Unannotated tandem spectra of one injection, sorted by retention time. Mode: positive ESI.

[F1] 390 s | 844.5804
{"mzs": [113.092, 183.147, 273.185, 331.734, 337.101, 468.133, 645.904, 657.044, 674.499, 779.186, 841.543, 842.101, 842.618, 844.579], "intensities": [0.08, 0.05, 0.07, 0.08, 0.06, 0.05, 0.05, 0.06, 0.05, 0.05, 0.08, 0.09, 0.17, 1.00]}

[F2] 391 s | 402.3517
{"mzs": [115.959, 133.971, 164.077, 177.088, 346.988, 352.836, 357.999, 366.996, 367.997, 369.002, 377.005, 378.003, 378.998, 387.012], "intensities": [0.16, 0.18, 0.14, 0.19, 0.15, 0.16, 0.24, 0.17, 0.45, 0.27, 0.19, 1.00, 0.85, 0.57]}

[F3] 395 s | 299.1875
{"mzs": [166.987, 168.072, 197.102, 233.917, 237.026, 239.171, 253.171, 256.991, 257.099, 276.926], "intensities": [1.00, 0.62, 0.51, 0.54, 0.95, 0.54, 0.84, 0.46, 0.76, 0.76]}

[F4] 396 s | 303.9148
{"mzs": [76.949, 117.090, 234.887, 242.876, 250.894, 252.905, 253.992, 254.872, 262.881, 263.897, 275.933, 279.895, 280.899, 298.904], "intensities": [0.15, 0.14, 0.31, 0.18, 0.14, 0.28, 0.15, 0.12, 0.28, 0.14, 0.16, 0.24, 1.00, 0.38]}

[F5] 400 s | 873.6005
{"mzs": [101.088, 175.130, 186.124, 231.159, 273.188, 328.128, 563.197, 566.836, 621.407, 679.451, 737.509, 871.120, 871.638, 873.601], "intensities": [0.06, 0.06, 0.07, 0.06, 0.06, 0.07, 0.08, 0.07, 0.08, 0.08, 0.07, 0.09, 0.11, 1.00]}

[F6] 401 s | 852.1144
{"mzs": [101.091, 108.081, 115.072, 117.084, 157.118, 175.129, 204.153, 233.173, 234.174, 262.196, 291.214, 320.243, 349.261, 465.355], "intensities": [0.29, 0.41, 0.19, 0.21, 0.19, 1.00, 0.39, 0.53, 0.20, 0.24, 0.17, 0.14, 0.15, 0.15]}

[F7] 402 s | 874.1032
{"mzs": [117.088, 160.980, 204.148, 235.162, 287.187, 355.075, 381.030, 738.499, 790.075, 871.114, 871.591, 872.121, 872.598, 874.102], "intensities": [0.12, 0.05, 0.06, 0.09, 0.06, 0.06, 0.10, 0.09, 0.06, 0.18, 0.08, 0.11, 0.10, 1.00]}

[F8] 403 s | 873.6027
{"mzs": [175.154, 206.146, 262.205, 265.052, 302.202, 358.146, 447.279, 592.151, 721.514, 795.586, 863.108, 871.121, 871.643, 873.608], "intensities": [0.07, 0.06, 0.09, 0.06, 0.08, 0.08, 0.08, 0.07, 0.08, 0.09, 0.07, 0.28, 0.15, 1.00]}

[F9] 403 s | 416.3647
{"mzs": [121.098, 150.067, 151.072, 152.073, 163.070, 165.088, 174.111, 176.080, 177.091, 191.101, 207.003, 351.108, 414.203, 416.366], "intensities": [0.05, 0.15, 0.27, 0.05, 0.07, 0.07, 0.06, 0.05, 0.11, 0.04, 0.06, 0.05, 0.05, 1.00]}

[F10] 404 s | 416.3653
{"mzs": [133.078, 149.106, 151.073, 152.081, 172.071, 177.088, 191.102, 205.118, 206.123, 219.138, 346.284, 408.312, 414.296, 416.367], "intensities": [0.03, 0.03, 0.29, 0.04, 0.03, 0.12, 0.20, 0.10, 0.03, 0.03, 0.03, 0.03, 0.04, 1.00]}

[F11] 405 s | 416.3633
{"mzs": [85.097, 150.068, 151.040, 151.073, 152.076, 153.087, 165.090, 177.083, 191.109, 205.119, 229.170, 289.231, 333.809, 416.366], "intensities": [0.03, 0.05, 0.03, 0.48, 0.10, 0.04, 0.05, 0.05, 0.12, 0.05, 0.04, 0.03, 0.03, 1.00]}

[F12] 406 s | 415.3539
{"mzs": [107.079, 111.114, 119.992, 123.091, 150.062, 151.075, 191.102, 205.114, 254.092, 297.061, 350.987, 390.292, 399.305, 415.358], "intensities": [0.14, 0.17, 0.17, 0.18, 0.23, 1.00, 0.23, 0.12, 0.12, 0.16, 0.16, 0.18, 0.14, 0.48]}

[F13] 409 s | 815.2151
{"mzs": [167.057, 239.094, 281.050, 299.063, 300.062, 355.068, 356.069, 357.065, 359.030, 373.083, 415.038, 429.090, 430.089, 503.097], "intensities": [0.24, 0.27, 0.11, 0.55, 0.16, 1.00, 0.41, 0.28, 0.27, 0.17, 0.25, 0.21, 0.19, 0.16]}

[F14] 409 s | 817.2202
{"mzs": [239.094, 295.101, 299.063, 355.070, 356.065, 357.069, 358.062, 359.033, 409.280, 415.038, 429.090, 430.093, 503.106, 577.123], "intensities": [0.39, 0.17, 0.43, 1.00, 0.54, 0.17, 0.16, 0.20, 0.16, 0.37, 0.15, 0.16, 0.23, 0.16]}

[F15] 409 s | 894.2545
{"mzs": [297.083, 299.062, 355.065, 356.068, 357.068, 359.031, 371.107, 372.100, 373.093, 429.090, 445.120, 446.120, 503.105, 504.111], "intensities": [0.38, 0.62, 1.00, 0.47, 0.25, 0.49, 0.71, 0.46, 0.29, 0.44, 0.47, 0.44, 0.26, 0.25]}

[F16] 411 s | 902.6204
{"mzs": [99.079, 157.099, 186.122, 206.131, 383.257, 475.221, 505.344, 679.458, 697.553, 769.034, 795.550, 855.915, 899.635, 902.619], "intensities": [0.21, 0.21, 0.20, 0.21, 0.23, 0.18, 0.18, 0.21, 0.18, 0.18, 0.21, 0.18, 0.53, 1.00]}

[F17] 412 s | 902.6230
{"mzs": [96.085, 157.119, 166.129, 273.703, 284.707, 302.711, 340.217, 467.824, 679.459, 737.508, 854.579, 883.329, 900.165, 902.618], "intensities": [0.08, 0.07, 0.08, 0.12, 0.07, 0.07, 0.07, 0.08, 0.07, 0.07, 0.07, 0.07, 0.13, 1.00]}

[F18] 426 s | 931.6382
{"mzs": [157.123, 175.136, 215.140, 233.180, 244.162, 356.028, 563.383, 795.519, 803.065, 921.120, 927.195, 929.164, 929.664, 931.641], "intensities": [0.07, 0.07, 0.08, 0.07, 0.05, 0.06, 0.07, 0.06, 0.06, 0.06, 0.06, 0.08, 0.49, 1.00]}

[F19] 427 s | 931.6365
{"mzs": [157.123, 186.124, 215.145, 291.208, 331.720, 389.273, 866.008, 894.459, 910.209, 919.160, 923.042, 929.167, 929.661, 931.643], "intensities": [0.10, 0.22, 0.33, 0.08, 0.10, 0.12, 0.10, 0.09, 0.12, 0.09, 0.09, 0.13, 0.24, 1.00]}

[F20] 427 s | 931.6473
{"mzs": [101.091, 175.131, 181.082, 217.101, 447.292, 485.332, 669.398, 846.127, 919.171, 929.106, 929.164, 929.336, 929.662, 931.647], "intensities": [0.05, 0.06, 0.05, 0.07, 0.09, 0.06, 0.05, 0.08, 0.07, 0.06, 0.14, 0.06, 0.13, 1.00]}

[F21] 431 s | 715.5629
{"mzs": [87.041, 117.088, 175.138, 195.164, 215.182, 231.141, 309.262, 337.251, 355.264, 356.264, 357.272, 373.272, 453.658, 655.529], "intensities": [0.12, 0.17, 0.11, 0.11, 0.11, 0.13, 0.17, 0.15, 1.00, 0.16, 0.17, 0.43, 0.11, 0.28]}

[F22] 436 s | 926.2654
{"mzs": [223.061, 297.078, 299.062, 341.015, 355.068, 356.070, 359.030, 371.100, 372.103, 373.096, 429.087, 445.118, 446.116, 924.273], "intensities": [0.57, 0.19, 0.27, 0.18, 0.82, 0.41, 0.17, 1.00, 0.21, 0.17, 0.23, 0.45, 0.22, 0.17]}

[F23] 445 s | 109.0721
{"mzs": [88.001, 109.072], "intensities": [0.08, 1.00]}

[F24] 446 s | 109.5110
{"mzs": [78.993, 97.006, 106.006], "intensities": [0.16, 1.00, 0.17]}

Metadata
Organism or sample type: Homo sapiens
Instrument: maXis
Run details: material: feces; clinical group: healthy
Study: DrugMetabolism
